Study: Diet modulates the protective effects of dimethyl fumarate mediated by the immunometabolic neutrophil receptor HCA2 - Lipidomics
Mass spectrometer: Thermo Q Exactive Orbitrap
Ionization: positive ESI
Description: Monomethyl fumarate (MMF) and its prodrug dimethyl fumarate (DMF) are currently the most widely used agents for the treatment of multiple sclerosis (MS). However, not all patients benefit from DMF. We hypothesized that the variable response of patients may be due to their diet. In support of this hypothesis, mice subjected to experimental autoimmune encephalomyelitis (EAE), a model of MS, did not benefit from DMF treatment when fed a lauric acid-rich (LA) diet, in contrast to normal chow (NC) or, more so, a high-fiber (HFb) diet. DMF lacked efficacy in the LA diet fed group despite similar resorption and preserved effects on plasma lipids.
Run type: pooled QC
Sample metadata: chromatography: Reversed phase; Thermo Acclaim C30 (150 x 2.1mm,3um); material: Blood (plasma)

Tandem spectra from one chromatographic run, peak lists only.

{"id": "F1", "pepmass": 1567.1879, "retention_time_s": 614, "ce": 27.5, "peakList": [[184.074, 100], [623.505, 5], [146.982, 5], [185.077, 4], [125.000, 3], [198.090, 2], [747.494, 2], [624.507, 2], [784.600, 2], [719.013, 2]]}

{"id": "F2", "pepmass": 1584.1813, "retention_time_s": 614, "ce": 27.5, "peakList": [[184.074, 100], [623.503, 21], [146.982, 11], [185.077, 11], [747.500, 9], [806.572, 6], [624.508, 5], [125.000, 4], [757.517, 4], [794.577, 3]]}

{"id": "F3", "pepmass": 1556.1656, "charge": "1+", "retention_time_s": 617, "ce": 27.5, "peakList": [[184.074, 100], [772.589, 4], [125.000, 3], [198.089, 2], [623.501, 2], [185.076, 1], [601.651, 1], [308.076, 1]]}

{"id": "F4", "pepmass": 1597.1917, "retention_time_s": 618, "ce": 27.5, "peakList": [[184.074, 100], [185.077, 14], [623.505, 5], [186.078, 5], [673.524, 4], [125.000, 3], [1359.661, 3], [146.982, 3], [806.591, 3], [675.519, 3]]}

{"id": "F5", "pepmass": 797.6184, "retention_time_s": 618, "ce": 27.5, "peakList": [[184.074, 100], [185.078, 21], [186.079, 13], [86.097, 5], [91.952, 4], [146.982, 2], [125.000, 2], [60.081, 1], [87.100, 1], [673.516, 1]]}

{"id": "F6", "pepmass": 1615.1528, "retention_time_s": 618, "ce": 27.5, "peakList": [[184.074, 100], [623.502, 73], [146.982, 71], [673.524, 64], [747.500, 38], [797.509, 27], [674.521, 25], [806.569, 24], [798.518, 22], [624.516, 21]]}

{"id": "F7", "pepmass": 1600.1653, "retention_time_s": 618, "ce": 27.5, "peakList": [[184.074, 100], [623.503, 38], [146.982, 31], [673.519, 23], [633.531, 16], [806.576, 15], [962.466, 12], [1295.395, 12], [901.278, 11], [278.406, 8]]}

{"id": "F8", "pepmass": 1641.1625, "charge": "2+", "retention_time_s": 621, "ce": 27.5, "peakList": [[673.518, 100], [623.502, 67], [856.586, 59], [797.512, 58], [674.523, 55], [798.514, 40], [806.569, 38], [747.494, 35], [857.591, 33], [807.577, 27]]}

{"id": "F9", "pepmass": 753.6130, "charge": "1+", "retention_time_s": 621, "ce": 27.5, "peakList": [[184.074, 100], [570.524, 15], [86.097, 9], [694.517, 5], [146.982, 4], [125.000, 1]]}

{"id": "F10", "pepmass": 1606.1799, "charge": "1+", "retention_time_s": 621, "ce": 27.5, "peakList": [[184.074, 100], [673.520, 4], [797.515, 3], [146.982, 2], [125.000, 2], [772.598, 2], [185.077, 2], [198.090, 2], [479.202, 1], [1543.766, 1]]}

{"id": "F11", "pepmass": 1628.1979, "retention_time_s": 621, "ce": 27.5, "peakList": [[184.074, 100], [673.519, 17], [146.982, 6], [797.515, 5], [198.089, 4], [735.498, 4], [570.525, 3], [856.582, 3], [611.506, 3], [794.597, 3]]}

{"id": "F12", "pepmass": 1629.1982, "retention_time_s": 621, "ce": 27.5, "peakList": [[184.074, 100], [673.517, 15], [146.982, 11], [674.524, 8], [797.512, 6], [856.585, 5], [185.076, 4], [623.504, 4], [649.521, 4], [198.090, 3]]}

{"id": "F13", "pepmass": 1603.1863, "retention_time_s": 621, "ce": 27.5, "peakList": [[184.074, 100], [673.525, 6], [185.077, 5], [146.982, 5], [623.504, 4], [797.511, 3], [125.000, 3], [1187.047, 2], [675.520, 2], [1521.854, 2]]}

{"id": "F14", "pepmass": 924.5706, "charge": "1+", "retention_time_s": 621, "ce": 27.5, "peakList": [[673.518, 100], [146.982, 39], [797.510, 27], [86.097, 26], [91.952, 16], [856.582, 14], [651.541, 12], [513.232, 4], [696.063, 3], [323.685, 3]]}

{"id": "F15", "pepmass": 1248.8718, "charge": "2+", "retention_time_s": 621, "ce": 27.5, "peakList": [[673.518, 100], [797.512, 47], [623.501, 41], [856.585, 38], [674.524, 31], [747.499, 20], [806.570, 19], [798.511, 18], [624.507, 15], [651.537, 12]]}

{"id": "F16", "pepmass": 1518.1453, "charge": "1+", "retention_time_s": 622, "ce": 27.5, "peakList": [[184.074, 100], [125.000, 3], [734.565, 2], [198.090, 2], [784.583, 2]]}

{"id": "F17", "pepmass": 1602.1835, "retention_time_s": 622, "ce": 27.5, "peakList": [[184.074, 100], [146.982, 6], [673.518, 5], [674.524, 5], [125.000, 4], [768.598, 3], [198.090, 3], [1094.533, 3], [570.531, 2], [731.844, 2]]}

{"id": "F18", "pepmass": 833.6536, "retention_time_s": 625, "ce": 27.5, "peakList": [[184.074, 100], [86.097, 9], [146.982, 8], [650.521, 8], [125.000, 2], [628.538, 1]]}

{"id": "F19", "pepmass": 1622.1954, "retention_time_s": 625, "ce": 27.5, "peakList": [[184.074, 100], [185.077, 12], [146.982, 9], [673.523, 7], [186.078, 4], [198.089, 4], [797.504, 4], [573.483, 3], [674.521, 3], [601.567, 3]]}

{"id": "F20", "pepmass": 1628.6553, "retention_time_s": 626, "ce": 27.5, "peakList": [[184.074, 100], [673.520, 27], [146.982, 11], [674.526, 8], [573.495, 6], [797.515, 6], [856.576, 4], [756.555, 4], [198.091, 3], [827.930, 3]]}

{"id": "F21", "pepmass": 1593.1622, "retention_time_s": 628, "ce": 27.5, "peakList": [[184.074, 100], [146.982, 25], [649.519, 14], [599.501, 14], [673.520, 11], [650.523, 10], [723.499, 10], [773.509, 9], [782.573, 7], [724.503, 7]]}

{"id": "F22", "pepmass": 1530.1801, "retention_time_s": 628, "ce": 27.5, "peakList": [[184.074, 100], [146.982, 21], [599.504, 9], [782.570, 7], [723.492, 6], [577.518, 4], [600.502, 4], [756.543, 4], [724.491, 3], [783.566, 3]]}

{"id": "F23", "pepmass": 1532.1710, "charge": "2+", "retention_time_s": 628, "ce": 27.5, "peakList": [[782.569, 100], [760.587, 84], [723.498, 65], [599.505, 61], [783.575, 60], [772.596, 36], [504.350, 32], [600.505, 30], [761.594, 28], [577.519, 27]]}

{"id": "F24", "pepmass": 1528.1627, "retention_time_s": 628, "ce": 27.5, "peakList": [[184.074, 100], [146.982, 9], [599.497, 5], [125.000, 4], [782.565, 4], [723.490, 3], [198.090, 3], [570.523, 3], [697.474, 2], [1010.739, 2]]}

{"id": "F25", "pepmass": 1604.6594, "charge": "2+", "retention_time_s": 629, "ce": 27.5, "peakList": [[782.568, 100], [599.505, 76], [673.521, 69], [723.497, 66], [600.510, 43], [856.600, 41], [649.519, 37], [674.525, 36], [797.513, 33], [783.577, 32]]}

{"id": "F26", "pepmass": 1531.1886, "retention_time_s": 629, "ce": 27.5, "peakList": [[184.074, 100], [146.982, 13], [599.502, 8], [185.077, 5], [723.490, 5], [782.562, 4], [198.090, 4], [125.000, 4], [577.517, 3], [724.494, 3]]}

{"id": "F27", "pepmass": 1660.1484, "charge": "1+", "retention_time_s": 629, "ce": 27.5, "peakList": [[184.074, 100], [760.539, 7], [834.610, 7], [328.946, 7], [416.452, 6], [278.186, 5]]}

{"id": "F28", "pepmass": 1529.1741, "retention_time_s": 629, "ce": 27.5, "peakList": [[184.074, 100], [146.982, 26], [599.502, 14], [782.568, 12], [723.495, 11], [185.078, 7], [577.518, 5], [756.545, 4], [697.477, 4], [573.485, 4]]}

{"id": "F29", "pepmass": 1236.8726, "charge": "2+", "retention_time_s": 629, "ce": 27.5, "peakList": [[673.519, 100], [674.524, 48], [856.587, 42], [1206.597, 39], [686.734, 35], [441.347, 34], [722.487, 31], [758.009, 30], [254.180, 26], [256.310, 24]]}

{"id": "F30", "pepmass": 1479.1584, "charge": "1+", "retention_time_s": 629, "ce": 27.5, "peakList": [[184.074, 100], [1171.763, 13], [1130.805, 10], [1011.905, 7], [1170.767, 7], [185.078, 7], [387.202, 7], [858.481, 6], [385.687, 6], [940.417, 6]]}

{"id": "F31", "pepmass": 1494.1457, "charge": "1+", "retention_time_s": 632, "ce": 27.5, "peakList": [[184.074, 100], [125.000, 3], [734.570, 3], [760.591, 2], [198.089, 1]]}

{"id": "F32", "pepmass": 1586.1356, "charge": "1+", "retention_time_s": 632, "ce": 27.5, "peakList": [[184.074, 100], [125.000, 3], [760.594, 3], [504.350, 3], [198.090, 2], [478.335, 1], [185.078, 1], [1256.279, 1], [505.358, 1]]}

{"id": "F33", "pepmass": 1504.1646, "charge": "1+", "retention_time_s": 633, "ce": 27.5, "peakList": [[184.074, 100], [198.090, 3], [125.001, 3], [744.595, 2], [507.958, 2], [815.833, 2], [760.576, 2], [177.454, 1], [1164.445, 1], [508.044, 1]]}

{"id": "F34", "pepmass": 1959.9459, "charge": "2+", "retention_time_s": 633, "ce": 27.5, "peakList": [[782.569, 100], [599.502, 74], [723.496, 64], [783.571, 33], [856.591, 24], [600.507, 21], [673.518, 20], [724.497, 19], [797.516, 18], [577.521, 16]]}

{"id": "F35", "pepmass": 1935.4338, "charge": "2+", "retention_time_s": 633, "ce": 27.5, "peakList": [[782.569, 100], [599.502, 64], [723.494, 60], [783.572, 29], [808.593, 20], [577.525, 16], [724.498, 14], [625.524, 14], [600.508, 13], [749.508, 11]]}

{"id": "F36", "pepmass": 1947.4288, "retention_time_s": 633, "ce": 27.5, "peakList": [[599.503, 100], [184.074, 85], [782.568, 62], [146.982, 60], [723.497, 48], [577.524, 25], [783.570, 22], [198.089, 19], [1601.978, 18], [737.220, 17]]}

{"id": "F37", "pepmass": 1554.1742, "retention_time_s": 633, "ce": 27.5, "peakList": [[184.074, 100], [960.989, 4], [1434.201, 4], [503.027, 3], [269.953, 3], [459.699, 3], [146.982, 3], [198.090, 3], [192.868, 3], [232.008, 3]]}

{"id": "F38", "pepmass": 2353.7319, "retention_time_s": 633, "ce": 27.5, "peakList": [[599.506, 100], [184.074, 92], [782.569, 84], [723.496, 79], [783.576, 47], [600.505, 31], [724.503, 30], [577.521, 27], [198.090, 26], [673.518, 22]]}

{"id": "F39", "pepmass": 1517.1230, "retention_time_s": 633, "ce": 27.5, "peakList": [[184.074, 100], [146.982, 72], [599.504, 22], [697.479, 21], [573.486, 16], [723.490, 16], [698.484, 16], [574.485, 15], [756.542, 13], [600.501, 12]]}

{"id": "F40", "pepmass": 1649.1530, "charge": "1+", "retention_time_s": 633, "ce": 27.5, "peakList": [[184.074, 100], [1214.205, 5], [1521.739, 5], [1123.630, 5], [1242.954, 5], [981.487, 5], [159.890, 3], [221.579, 3], [181.522, 3], [134.328, 3]]}

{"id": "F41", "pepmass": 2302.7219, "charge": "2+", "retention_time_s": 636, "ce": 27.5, "peakList": [[782.570, 100], [723.496, 50], [599.503, 45], [783.572, 22], [577.521, 13], [724.500, 11], [1542.156, 10], [600.505, 8], [1543.153, 5], [774.602, 4]]}

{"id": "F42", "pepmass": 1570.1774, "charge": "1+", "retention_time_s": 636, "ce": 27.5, "peakList": [[184.074, 100], [146.982, 6], [810.602, 3], [600.506, 3], [125.000, 3], [599.508, 3], [625.522, 2], [198.090, 2], [723.501, 2], [185.078, 2]]}

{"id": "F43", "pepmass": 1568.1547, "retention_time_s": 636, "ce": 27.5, "peakList": [[184.074, 100], [146.982, 69], [599.503, 63], [625.520, 52], [723.497, 39], [749.512, 33], [782.567, 31], [577.521, 28], [808.588, 23], [198.089, 14]]}

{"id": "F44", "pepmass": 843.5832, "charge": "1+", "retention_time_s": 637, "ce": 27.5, "peakList": [[91.948, 100], [91.955, 79], [507.987, 34], [508.070, 31], [565.747, 25], [750.367, 21], [758.187, 20], [790.128, 20], [373.151, 19], [394.424, 18]]}

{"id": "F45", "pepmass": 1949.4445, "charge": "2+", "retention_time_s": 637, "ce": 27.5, "peakList": [[782.569, 100], [723.494, 69], [599.504, 52], [783.572, 44], [724.494, 31], [808.584, 27], [600.505, 25], [760.590, 23], [809.588, 23], [625.521, 21]]}

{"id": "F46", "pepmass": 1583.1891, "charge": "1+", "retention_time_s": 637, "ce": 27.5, "peakList": [[184.074, 100], [792.737, 4], [711.013, 4], [185.077, 4], [508.004, 4], [804.417, 4], [1026.219, 4], [806.692, 4], [760.587, 4], [760.172, 4]]}

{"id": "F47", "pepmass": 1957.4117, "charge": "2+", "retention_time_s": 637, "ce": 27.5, "peakList": [[782.571, 100], [599.505, 58], [723.495, 52], [783.574, 35], [724.500, 20], [600.511, 17], [577.525, 16], [784.576, 15], [782.704, 10], [3182.972, 9]]}

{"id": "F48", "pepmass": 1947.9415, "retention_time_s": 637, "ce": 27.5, "peakList": [[184.074, 100], [599.500, 73], [782.567, 66], [146.982, 56], [723.502, 35], [577.522, 28], [783.582, 23], [625.518, 19], [198.089, 18], [808.585, 15]]}

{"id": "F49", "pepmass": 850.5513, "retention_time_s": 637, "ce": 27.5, "peakList": [[146.982, 100], [599.500, 61], [184.074, 59], [86.097, 34], [577.518, 31], [91.949, 26], [723.487, 24], [782.566, 20], [91.955, 15], [534.847, 9]]}

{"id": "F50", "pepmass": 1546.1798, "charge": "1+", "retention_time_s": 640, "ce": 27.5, "peakList": [[184.074, 100], [786.604, 3], [760.587, 3], [125.000, 2], [198.089, 2]]}

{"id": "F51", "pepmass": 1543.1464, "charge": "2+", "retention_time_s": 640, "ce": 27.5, "peakList": [[782.569, 100], [599.503, 77], [723.496, 69], [783.572, 68], [724.499, 43], [600.506, 40], [577.521, 21], [578.523, 11], [1543.158, 4], [467.254, 3]]}

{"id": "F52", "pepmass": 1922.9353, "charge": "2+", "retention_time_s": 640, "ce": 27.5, "peakList": [[782.569, 100], [599.503, 58], [723.496, 57], [783.572, 32], [577.521, 16], [724.500, 16], [600.506, 14], [1542.158, 7], [1543.155, 6], [578.525, 4]]}

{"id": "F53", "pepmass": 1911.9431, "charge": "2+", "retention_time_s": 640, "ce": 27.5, "peakList": [[782.569, 100], [723.496, 51], [599.503, 41], [760.587, 36], [783.572, 31], [600.507, 17], [724.500, 17], [761.591, 13], [577.520, 12], [1542.149, 10]]}

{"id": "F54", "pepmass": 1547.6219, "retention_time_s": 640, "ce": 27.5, "peakList": [[184.074, 100], [185.077, 7], [125.000, 3], [198.090, 2], [761.589, 1], [787.605, 1], [760.587, 1], [786.604, 1]]}

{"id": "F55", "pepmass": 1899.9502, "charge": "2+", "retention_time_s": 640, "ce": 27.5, "peakList": [[760.587, 100], [761.590, 32], [1520.169, 25], [1521.175, 18], [760.723, 6], [2455.344, 4], [630.107, 4], [1039.252, 4], [723.504, 4], [334.210, 3]]}

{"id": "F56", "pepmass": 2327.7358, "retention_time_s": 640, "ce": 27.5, "peakList": [[782.570, 100], [599.504, 97], [723.496, 57], [184.074, 54], [577.520, 32], [625.523, 27], [808.580, 27], [749.511, 24], [783.572, 23], [198.089, 23]]}

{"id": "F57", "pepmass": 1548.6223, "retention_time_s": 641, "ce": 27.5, "peakList": [[184.074, 100], [185.077, 12], [125.000, 3], [186.078, 2], [198.090, 2], [787.606, 2], [761.587, 1]]}

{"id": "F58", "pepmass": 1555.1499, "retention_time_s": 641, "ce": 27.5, "peakList": [[184.074, 100], [599.504, 97], [146.982, 71], [723.497, 54], [782.569, 51], [577.520, 31], [625.518, 30], [808.584, 23], [749.514, 16], [783.578, 12]]}

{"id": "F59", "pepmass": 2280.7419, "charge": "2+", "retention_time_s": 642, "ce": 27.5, "peakList": [[760.588, 100], [761.596, 18], [1520.179, 17], [1521.144, 10], [2757.782, 8], [1323.182, 7], [1861.797, 7], [1442.073, 6], [421.642, 6], [1361.834, 6]]}

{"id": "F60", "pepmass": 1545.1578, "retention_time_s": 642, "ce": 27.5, "peakList": [[184.074, 100], [146.982, 20], [599.502, 13], [600.507, 11], [724.499, 7], [783.571, 7], [782.573, 7], [601.510, 7], [784.575, 6], [723.500, 6]]}

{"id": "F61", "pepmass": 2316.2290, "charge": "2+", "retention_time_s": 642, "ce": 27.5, "peakList": [[782.569, 100], [723.496, 48], [599.503, 46], [783.572, 36], [808.582, 19], [724.498, 16], [600.506, 14], [625.515, 12], [577.520, 11], [749.512, 10]]}

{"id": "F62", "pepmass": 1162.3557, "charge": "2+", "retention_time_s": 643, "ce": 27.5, "peakList": [[599.502, 100], [782.569, 93], [723.495, 72], [577.520, 33], [783.575, 27], [600.505, 23], [724.498, 20], [578.524, 7], [198.089, 6], [467.253, 6]]}

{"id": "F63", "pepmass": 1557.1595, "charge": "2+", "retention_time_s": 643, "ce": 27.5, "peakList": [[782.569, 100], [599.503, 80], [783.574, 75], [723.493, 57], [600.506, 40], [724.498, 32], [808.583, 28], [625.519, 27], [577.523, 26], [784.573, 21]]}

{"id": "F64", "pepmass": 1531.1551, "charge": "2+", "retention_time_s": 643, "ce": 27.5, "peakList": [[782.570, 100], [599.502, 55], [723.497, 54], [760.585, 44], [783.578, 21], [504.350, 18], [577.523, 18], [761.594, 15], [600.509, 14], [724.507, 10]]}

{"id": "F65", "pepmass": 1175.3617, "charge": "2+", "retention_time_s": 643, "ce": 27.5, "peakList": [[599.504, 100], [782.567, 83], [723.493, 66], [625.515, 46], [808.582, 44], [749.515, 25], [577.523, 24], [603.542, 11], [769.309, 8], [726.989, 7]]}

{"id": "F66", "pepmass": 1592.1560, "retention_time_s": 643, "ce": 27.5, "peakList": [[649.519, 100], [599.503, 64], [146.982, 60], [723.496, 38], [773.510, 36], [832.585, 33], [782.571, 30], [577.520, 22], [184.074, 12], [627.537, 8]]}

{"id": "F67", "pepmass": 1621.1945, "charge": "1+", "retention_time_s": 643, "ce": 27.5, "peakList": [[184.074, 100], [185.077, 5], [125.000, 3], [810.603, 3], [811.613, 2], [198.090, 1], [146.982, 1]]}

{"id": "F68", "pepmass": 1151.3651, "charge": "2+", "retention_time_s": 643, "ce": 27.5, "peakList": [[184.074, 100], [782.571, 38], [723.492, 31], [1867.934, 24], [1845.845, 23], [1072.969, 23], [1717.008, 22], [813.663, 22], [652.935, 22], [321.293, 18]]}

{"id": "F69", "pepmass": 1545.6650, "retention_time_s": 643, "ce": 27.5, "peakList": [[184.074, 100], [146.983, 4], [786.604, 3], [599.507, 3], [600.509, 2], [198.089, 2], [125.000, 2], [760.583, 2], [185.077, 2], [724.500, 2]]}

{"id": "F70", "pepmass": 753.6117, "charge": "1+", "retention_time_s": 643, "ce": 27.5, "peakList": [[184.074, 100], [91.952, 10], [86.097, 3], [508.074, 2], [716.256, 1], [570.520, 1], [612.545, 1]]}

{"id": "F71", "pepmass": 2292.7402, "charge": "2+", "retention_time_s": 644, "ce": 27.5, "peakList": [[782.570, 100], [2409.362, 56], [2414.362, 47], [723.488, 46], [3277.959, 45], [1113.274, 43], [402.816, 34], [499.117, 33]]}

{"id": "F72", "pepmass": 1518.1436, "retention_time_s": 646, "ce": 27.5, "peakList": [[184.074, 100], [1441.971, 11], [235.135, 8], [184.636, 7], [835.178, 7], [117.350, 7], [235.586, 7], [1034.402, 7], [224.148, 6], [637.256, 6]]}

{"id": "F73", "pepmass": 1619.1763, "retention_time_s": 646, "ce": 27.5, "peakList": [[184.074, 100], [649.518, 22], [650.523, 13], [146.982, 13], [773.510, 8], [625.519, 7], [832.587, 5], [774.514, 5], [626.522, 5], [198.090, 4]]}

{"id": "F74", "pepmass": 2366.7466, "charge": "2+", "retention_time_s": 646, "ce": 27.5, "peakList": [[782.567, 100], [832.583, 87], [649.520, 54], [773.510, 49], [723.500, 43], [808.585, 41], [833.590, 38], [650.526, 37], [599.507, 36], [783.579, 33]]}

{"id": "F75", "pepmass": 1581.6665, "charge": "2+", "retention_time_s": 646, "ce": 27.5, "peakList": [[649.520, 100], [782.568, 74], [773.509, 73], [832.590, 68], [599.504, 50], [723.497, 40], [783.573, 36], [810.604, 33], [3037.295, 24], [808.587, 24]]}

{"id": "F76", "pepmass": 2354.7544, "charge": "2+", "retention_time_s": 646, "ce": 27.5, "peakList": [[782.572, 100], [783.578, 84], [599.507, 67], [832.590, 64], [723.499, 53], [649.520, 51], [650.522, 49], [724.507, 47], [833.591, 45], [808.594, 40]]}

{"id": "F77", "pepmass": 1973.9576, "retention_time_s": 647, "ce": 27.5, "peakList": [[184.074, 100], [649.520, 66], [782.571, 38], [146.982, 33], [832.582, 27], [650.524, 27], [599.503, 21], [723.505, 21], [773.520, 15], [783.577, 14]]}

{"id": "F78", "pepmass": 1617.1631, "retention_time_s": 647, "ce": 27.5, "peakList": [[649.519, 100], [184.073, 46], [773.512, 42], [832.590, 36], [146.982, 35], [782.574, 25], [599.504, 20], [577.519, 18], [1440.807, 16], [274.579, 12]]}

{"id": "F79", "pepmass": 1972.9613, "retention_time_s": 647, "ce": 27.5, "peakList": [[184.074, 100], [649.521, 96], [146.982, 60], [599.501, 58], [782.578, 53], [832.585, 46], [723.501, 43], [773.517, 41], [510.064, 32], [370.940, 27]]}

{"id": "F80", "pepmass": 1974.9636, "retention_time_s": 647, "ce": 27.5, "peakList": [[184.074, 100], [649.521, 10], [146.982, 9], [773.511, 8], [782.569, 8], [599.505, 6], [810.599, 6], [650.525, 5], [600.510, 5], [832.593, 5]]}

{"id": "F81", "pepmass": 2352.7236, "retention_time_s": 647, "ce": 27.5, "peakList": [[184.074, 100], [599.508, 51], [649.524, 48], [507.902, 43], [1601.868, 39], [723.504, 36], [1302.240, 33], [887.175, 28], [672.619, 27], [785.512, 27]]}

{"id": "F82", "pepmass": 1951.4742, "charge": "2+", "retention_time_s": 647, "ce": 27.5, "peakList": [[760.587, 100], [2523.699, 59], [1321.647, 50], [1248.673, 48], [419.299, 43]]}

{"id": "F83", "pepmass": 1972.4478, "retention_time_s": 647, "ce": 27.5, "peakList": [[184.074, 100], [599.502, 56], [388.113, 41], [649.516, 40], [307.340, 33], [356.004, 32], [162.750, 27], [139.802, 27], [210.943, 27], [135.614, 23]]}

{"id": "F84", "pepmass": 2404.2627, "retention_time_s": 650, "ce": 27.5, "peakList": [[649.519, 100], [184.074, 94], [650.520, 47], [832.582, 46], [773.511, 44], [833.583, 26], [599.501, 25], [774.517, 25], [782.565, 24], [723.496, 19]]}

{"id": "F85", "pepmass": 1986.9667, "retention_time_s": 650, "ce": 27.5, "peakList": [[184.074, 100], [649.519, 23], [146.982, 12], [832.590, 10], [198.089, 10], [782.580, 9], [773.510, 9], [599.508, 8], [1660.213, 8], [479.306, 6]]}

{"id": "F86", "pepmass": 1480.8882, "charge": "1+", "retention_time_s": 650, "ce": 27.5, "peakList": [[204.087, 100], [186.077, 52], [262.254, 40], [264.269, 33], [144.067, 20], [126.055, 15], [628.607, 13], [508.019, 12], [974.907, 12], [737.269, 12]]}

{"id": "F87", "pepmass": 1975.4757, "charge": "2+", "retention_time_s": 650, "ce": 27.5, "peakList": [[810.602, 100], [2471.266, 45], [3073.392, 45], [1353.449, 41], [2232.833, 41], [782.568, 39], [783.581, 38], [891.322, 31], [776.576, 31]]}

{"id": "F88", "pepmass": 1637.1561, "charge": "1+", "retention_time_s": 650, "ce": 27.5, "peakList": [[184.074, 100], [1505.688, 23], [1567.279, 21], [526.332, 19], [493.891, 17], [360.981, 16], [527.338, 15], [541.937, 15], [329.677, 14], [213.067, 14]]}

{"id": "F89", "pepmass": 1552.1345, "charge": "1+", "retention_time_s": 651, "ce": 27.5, "peakList": [[184.074, 100], [756.646, 10], [477.306, 9], [704.675, 9], [321.273, 8], [146.595, 6], [152.016, 5], [121.746, 5], [125.207, 5]]}

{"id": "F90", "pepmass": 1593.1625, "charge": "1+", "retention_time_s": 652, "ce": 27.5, "peakList": [[184.074, 100], [649.515, 53], [146.982, 40], [599.500, 33], [650.522, 32], [773.514, 20], [600.509, 19], [723.502, 18], [774.516, 17], [724.506, 15]]}

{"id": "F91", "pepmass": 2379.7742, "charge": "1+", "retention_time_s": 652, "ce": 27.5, "peakList": [[184.074, 100], [760.583, 5], [2217.367, 4], [1752.286, 4], [608.808, 3], [697.844, 3], [360.361, 3], [486.752, 3], [291.699, 3], [253.604, 3]]}

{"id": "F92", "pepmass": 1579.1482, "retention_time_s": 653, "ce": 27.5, "peakList": [[184.074, 100], [1037.555, 10], [1338.901, 10], [1396.972, 9], [594.730, 7], [266.349, 7], [332.030, 7], [307.842, 7], [133.828, 7], [441.468, 7]]}

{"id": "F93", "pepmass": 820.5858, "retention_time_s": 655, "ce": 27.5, "peakList": [[184.074, 100], [86.097, 4], [125.000, 1]]}

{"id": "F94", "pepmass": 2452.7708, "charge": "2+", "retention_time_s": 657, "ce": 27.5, "peakList": [[832.586, 100], [649.519, 91], [773.511, 63], [833.588, 25], [650.522, 20], [774.515, 16], [1642.177, 7], [627.536, 7], [824.619, 5], [1643.172, 4]]}

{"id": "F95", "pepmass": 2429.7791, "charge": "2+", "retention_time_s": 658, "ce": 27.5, "peakList": [[832.586, 100], [649.518, 94], [773.511, 64], [833.590, 62], [650.521, 53], [774.514, 32], [810.602, 17], [834.597, 15], [808.579, 13], [782.574, 12]]}

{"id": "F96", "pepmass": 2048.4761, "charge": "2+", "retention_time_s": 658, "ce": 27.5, "peakList": [[649.519, 100], [832.586, 82], [773.512, 59], [650.522, 38], [833.589, 37], [774.514, 23], [834.592, 7], [627.536, 7], [651.525, 5], [775.523, 5]]}

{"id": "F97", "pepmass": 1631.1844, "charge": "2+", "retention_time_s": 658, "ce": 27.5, "peakList": [[649.518, 100], [832.585, 67], [773.511, 57], [650.522, 42], [833.587, 37], [810.604, 28], [774.515, 26], [811.609, 13], [526.331, 12], [627.535, 10]]}

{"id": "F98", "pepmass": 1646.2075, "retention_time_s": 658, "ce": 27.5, "peakList": [[184.074, 100], [650.521, 8], [651.526, 7], [649.517, 6], [146.982, 5], [125.000, 3], [198.089, 3], [652.536, 2], [836.622, 2], [775.526, 2]]}

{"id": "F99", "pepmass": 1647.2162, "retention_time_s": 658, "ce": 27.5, "peakList": [[184.074, 100], [185.078, 5], [526.336, 4], [649.518, 3], [125.001, 3], [650.522, 3], [198.090, 3], [810.608, 2], [146.982, 2], [836.630, 1]]}

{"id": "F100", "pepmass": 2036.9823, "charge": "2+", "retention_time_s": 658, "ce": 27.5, "peakList": [[649.519, 100], [832.586, 96], [773.512, 65], [650.522, 44], [833.588, 42], [774.515, 29], [810.601, 20], [808.584, 13], [834.592, 11], [625.518, 9]]}

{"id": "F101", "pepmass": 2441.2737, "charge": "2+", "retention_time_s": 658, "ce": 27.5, "peakList": [[832.585, 100], [649.517, 87], [773.513, 63], [833.587, 35], [650.522, 28], [774.516, 24], [808.583, 14], [749.511, 11], [625.522, 7], [1642.173, 7]]}

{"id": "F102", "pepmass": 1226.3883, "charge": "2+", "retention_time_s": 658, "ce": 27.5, "peakList": [[184.074, 100], [649.519, 85], [650.519, 41], [832.583, 37], [773.514, 35], [774.517, 17], [833.591, 16], [810.593, 15], [625.520, 10], [651.528, 9]]}

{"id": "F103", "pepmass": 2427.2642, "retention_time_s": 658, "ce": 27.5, "peakList": [[649.519, 100], [773.515, 49], [832.590, 48], [184.074, 41], [650.526, 19], [833.590, 13], [782.574, 11], [198.090, 11], [774.511, 10], [536.365, 7]]}

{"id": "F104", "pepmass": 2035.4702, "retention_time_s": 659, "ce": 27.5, "peakList": [[649.518, 100], [773.510, 40], [832.587, 35], [650.524, 23], [184.074, 22], [146.982, 22], [625.518, 13], [833.586, 12], [774.508, 10], [808.588, 8]]}

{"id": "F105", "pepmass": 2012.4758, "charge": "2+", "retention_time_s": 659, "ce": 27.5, "peakList": [[832.586, 100], [649.520, 97], [773.512, 76], [833.590, 62], [650.521, 53], [774.515, 39], [810.604, 28], [782.569, 28], [808.586, 22], [783.577, 20]]}

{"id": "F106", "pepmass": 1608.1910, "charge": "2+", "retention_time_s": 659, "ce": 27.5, "peakList": [[649.514, 100], [650.525, 60], [810.601, 49], [833.589, 47], [832.590, 44], [773.506, 34], [834.592, 34], [774.510, 31], [783.570, 29], [1334.291, 21]]}

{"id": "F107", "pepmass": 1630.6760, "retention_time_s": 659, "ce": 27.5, "peakList": [[184.074, 100], [649.519, 88], [773.513, 34], [146.982, 33], [832.582, 27], [650.522, 20], [625.516, 16], [749.512, 9], [627.537, 8], [198.090, 8]]}

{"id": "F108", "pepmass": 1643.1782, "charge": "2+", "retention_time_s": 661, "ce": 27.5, "peakList": [[649.519, 100], [832.586, 62], [773.511, 53], [650.522, 50], [833.589, 40], [774.515, 32], [627.535, 7], [628.539, 5], [341.306, 4], [489.240, 3]]}

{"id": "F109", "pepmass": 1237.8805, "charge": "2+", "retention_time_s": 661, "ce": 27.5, "peakList": [[649.519, 100], [773.511, 47], [832.585, 45], [650.521, 30], [774.512, 15], [833.587, 14], [627.536, 8], [341.307, 4], [651.536, 3], [648.573, 3]]}

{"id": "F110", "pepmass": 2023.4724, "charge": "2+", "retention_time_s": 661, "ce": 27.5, "peakList": [[649.518, 100], [832.587, 90], [773.512, 63], [808.586, 40], [625.521, 33], [749.509, 31], [833.593, 23], [650.522, 22], [774.516, 20], [809.590, 11]]}

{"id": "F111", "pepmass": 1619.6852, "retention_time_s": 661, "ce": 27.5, "peakList": [[184.074, 100], [649.518, 36], [146.982, 29], [650.521, 29], [625.519, 20], [626.523, 14], [773.511, 12], [808.583, 11], [749.511, 11], [832.582, 11]]}

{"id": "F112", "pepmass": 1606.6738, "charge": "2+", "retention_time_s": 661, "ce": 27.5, "peakList": [[625.519, 100], [808.584, 91], [649.520, 75], [749.513, 75], [832.587, 54], [773.511, 47], [809.587, 36], [650.524, 28], [833.592, 23], [774.516, 21]]}

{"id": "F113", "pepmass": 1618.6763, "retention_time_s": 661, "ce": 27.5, "peakList": [[649.518, 100], [625.518, 64], [146.982, 55], [773.511, 37], [749.511, 34], [808.585, 33], [832.584, 26], [603.536, 19], [650.523, 10], [184.074, 8]]}

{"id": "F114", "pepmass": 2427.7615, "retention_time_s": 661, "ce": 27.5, "peakList": [[649.516, 100], [184.074, 47], [808.585, 42], [625.521, 40], [773.515, 36], [832.591, 34], [749.520, 13], [599.500, 13], [769.963, 13], [603.542, 13]]}

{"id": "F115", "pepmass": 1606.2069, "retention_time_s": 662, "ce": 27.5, "peakList": [[184.074, 100], [625.519, 42], [649.520, 42], [146.982, 36], [749.516, 22], [808.590, 21], [603.536, 15], [773.514, 14], [832.587, 14], [650.521, 11]]}

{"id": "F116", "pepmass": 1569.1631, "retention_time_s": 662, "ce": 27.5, "peakList": [[184.074, 100], [146.982, 23], [625.518, 11], [599.503, 11], [626.526, 8], [600.510, 8], [782.571, 8], [723.492, 8], [749.513, 7], [783.573, 6]]}

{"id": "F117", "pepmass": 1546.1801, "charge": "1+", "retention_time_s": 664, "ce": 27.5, "peakList": [[184.074, 100], [185.077, 6], [125.000, 3], [198.089, 2], [787.603, 2], [760.593, 2], [761.590, 1], [786.611, 1]]}

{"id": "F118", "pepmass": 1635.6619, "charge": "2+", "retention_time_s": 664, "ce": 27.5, "peakList": [[625.521, 100], [749.515, 86], [808.593, 73], [2569.714, 54], [1221.934, 37], [1598.633, 37], [454.097, 30], [292.320, 25], [285.738, 24]]}
